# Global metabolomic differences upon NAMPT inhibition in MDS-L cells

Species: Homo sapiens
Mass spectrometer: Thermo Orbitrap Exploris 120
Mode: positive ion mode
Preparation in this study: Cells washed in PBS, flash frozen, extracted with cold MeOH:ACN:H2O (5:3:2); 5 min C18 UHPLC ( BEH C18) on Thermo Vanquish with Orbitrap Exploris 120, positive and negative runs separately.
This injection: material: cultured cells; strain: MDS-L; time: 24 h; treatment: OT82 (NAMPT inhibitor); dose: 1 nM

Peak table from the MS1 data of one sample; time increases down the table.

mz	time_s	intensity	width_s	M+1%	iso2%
737.503	155	4.0e4	2	31	-
83.061	155	4.3e5	1	-	-
163.098	155	8.9e4	2	-	-
95.061	155	5.8e4	2	-	-
107.061	155	5.1e4	3	-	-
125.090	155	3.2e4	1	-	-
111.092	155	1.1e5	2	-	-
688.521	155	1.0e5	2	38	-
113.108	155	8.3e4	1	-	-
693.477	155	5.3e4	3	41	-
108.068	155	4.2e4	2	-	-
311.219	155	3.3e4	2	-	-
70.065	155	3.2e4	1	-	-
174.090	155	2.9e4	1	-	-
828.810	156	2.7e4	9	-	-
524.826	156	2.6e4	10	-	-
644.495	156	1.8e5	2	34	-
649.450	156	1.1e5	2	34	-
378.322	156	3.3e4	2	-	-
383.101	156	2.6e4	4	-	-
600.469	156	3.1e5	2	33	7
110.522	156	5.8e4	4	-	-
524.275	156	3.2e4	6	-	-
439.303	157	2.9e4	2	-	-
605.424	157	1.7e5	2	37	8
83.061	157	1.6e5	1	-	-
99.055	157	9.8e4	1	-	-
202.135	157	8.0e4	3	-	-
407.656	157	2.7e4	2	-	-
556.442	157	4.9e5	2	30	6
727.275	157	4.7e5	2	35	11
700.314	157	4.2e5	2	41	8
561.398	157	3.4e5	2	33	5
795.263	157	1.6e5	2	43	8
974.959	157	1.2e5	1	-	-
710.395	157	1.1e5	2	45	-
863.250	157	1.1e5	2	51	-
675.262	157	8.5e4	3	44	-
931.238	157	7.2e4	2	27	-
502.293	157	4.8e4	7	-	-
